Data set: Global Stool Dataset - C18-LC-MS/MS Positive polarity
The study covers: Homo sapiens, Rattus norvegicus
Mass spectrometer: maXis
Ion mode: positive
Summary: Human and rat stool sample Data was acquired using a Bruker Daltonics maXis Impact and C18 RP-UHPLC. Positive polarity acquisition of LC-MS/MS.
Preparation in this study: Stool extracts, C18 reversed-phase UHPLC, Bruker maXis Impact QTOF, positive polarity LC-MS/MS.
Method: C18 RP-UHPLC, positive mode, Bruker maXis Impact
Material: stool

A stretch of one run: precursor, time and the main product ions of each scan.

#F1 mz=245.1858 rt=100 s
156.080 100
146.060 37
157.084 33
174.090 31
128.061 31
214.089 29
130.064 27
170.059 25
129.069 24
130.086 22
144.078 21
154.066 21
199.082 21
188.070 19
229.111 19
118.064 18
141.099 18
132.081 16
132.102 15
147.071 15
143.074 15
209.095 14
172.077 13
184.074 13
131.081 12
155.069 12
230.083 12
127.081 12

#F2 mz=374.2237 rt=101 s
146.093 100
129.102 60
136.074 57
148.058 50
261.146 46
194.118 45
198.113 42
110.070 42
140.073 41
157.097 39
260.107 39
372.196 38
284.146 37
227.140 36
183.112 36
139.050 34
196.108 34
229.119 32
355.198 32
197.122 32
213.157 32
155.045 32
228.121 32
166.063 31
180.101 30
270.147 29
196.057 29
243.107 29

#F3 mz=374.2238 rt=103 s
146.091 100
199.179 48
136.077 40
372.197 37
110.071 32
129.103 30
256.126 28
355.196 28
198.111 27
197.109 25
228.122 25
238.120 25
326.181 25
192.103 24
188.068 23
150.093 22
175.091 22
144.081 22
201.103 22
130.051 22
215.127 21
145.102 21
148.060 21
327.197 21
143.119 20
200.098 20
189.078 20
179.118 19

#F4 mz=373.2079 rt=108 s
373.208 100
371.189 15
146.093 15
205.100 7
325.174 6
197.102 6
228.122 6
222.116 6
229.122 6
129.104 6
132.103 6
273.156 5
157.135 5
156.063 5
132.084 5
167.116 5
199.181 4
162.115 4
355.202 4
116.069 4
182.116 4
152.078 4
261.154 4
230.096 4
192.064 4
329.192 4
148.058 4
196.102 4

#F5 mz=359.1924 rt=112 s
359.192 100
210.111 35
196.145 32
146.096 30
197.126 24
116.070 21
200.128 19
214.154 19
129.068 17
357.212 17
150.091 15
341.174 15
124.112 15
164.109 14
187.103 14
215.083 14
215.140 14
136.077 14
262.119 14
357.117 14
206.078 13
201.135 13
311.193 13
113.071 13
166.123 13
203.076 12
211.114 12
196.103 12

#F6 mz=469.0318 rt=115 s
188.070 100
170.057 43
162.055 25
469.035 18
397.053 17
145.075 17
187.107 15
198.088 15
395.032 15
261.086 14
236.090 14
229.159 13
171.069 13
351.040 13
342.200 13
189.075 12
178.073 12
379.037 12
362.142 12
448.137 12
243.133 11
260.094 11
120.081 11
238.112 11
264.091 11
237.077 11
286.172 10
466.236 10

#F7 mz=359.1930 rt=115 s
359.193 100
210.111 47
146.092 37
129.065 30
182.131 29
196.141 27
200.129 27
144.081 22
169.132 21
211.115 20
197.128 20
116.071 18
162.054 18
183.113 18
161.096 17
214.155 17
148.115 17
238.098 17
215.134 15
137.060 15
164.105 14
262.117 14
357.156 14
165.055 13
298.160 13
152.059 12
206.077 12
282.038 12

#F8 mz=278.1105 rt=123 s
260.105 100
141.067 63
150.055 61
149.025 48
278.110 42
168.079 41
116.047 37
234.123 36
144.081 35
232.112 34
235.177 33
188.074 32
185.105 31
177.099 29
132.041 28
219.107 28
233.129 28
276.136 27
158.059 27
261.099 27
106.067 27
151.123 26
145.082 26
203.084 25
132.084 25
191.100 25
164.071 24
176.081 24

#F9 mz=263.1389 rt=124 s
170.061 100
188.070 63
171.065 49
142.063 45
146.062 34
120.081 32
204.063 32
143.069 24
164.068 23
116.070 21
132.082 21
115.057 21
246.077 21
246.126 20
164.100 19
256.042 19
144.080 19
130.063 18
186.090 18
198.082 18
189.073 18
145.073 17
129.070 17
204.113 17
188.092 16
158.065 16
217.987 16
117.056 15

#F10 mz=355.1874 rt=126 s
355.188 100
207.111 64
210.114 46
215.136 31
162.056 30
353.165 30
197.128 24
309.176 21
125.072 21
236.128 21
237.121 19
210.082 19
335.158 17
144.080 17
234.096 17
284.155 16
264.130 16
189.099 16
205.097 16
112.076 15
239.122 15
235.999 15
298.127 15
176.075 15
116.072 15
206.106 14
198.107 14
315.177 14

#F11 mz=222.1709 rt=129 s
163.123 100
121.076 26
122.085 17
131.047 16
164.125 16
133.080 11
162.055 9
163.092 9
144.076 9
134.062 9
117.070 8
146.062 8
205.141 8
201.112 8
185.051 8
163.044 8
205.093 8
139.088 7
188.979 7
107.053 7
103.055 6
133.055 6
188.073 6
175.078 6
141.023 6
138.128 6
150.091 6
150.036 6

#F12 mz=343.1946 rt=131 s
343.195 100
141.100 58
201.125 56
279.113 32
215.138 30
156.101 29
176.073 29
341.174 24
169.098 24
200.135 23
195.098 22
110.071 22
242.080 21
178.076 20
295.110 19
183.057 19
207.064 19
225.126 19
289.165 19
152.072 18
177.052 18
96.081 18
244.097 18
180.082 17
158.098 17
186.123 17
265.117 17
184.113 16
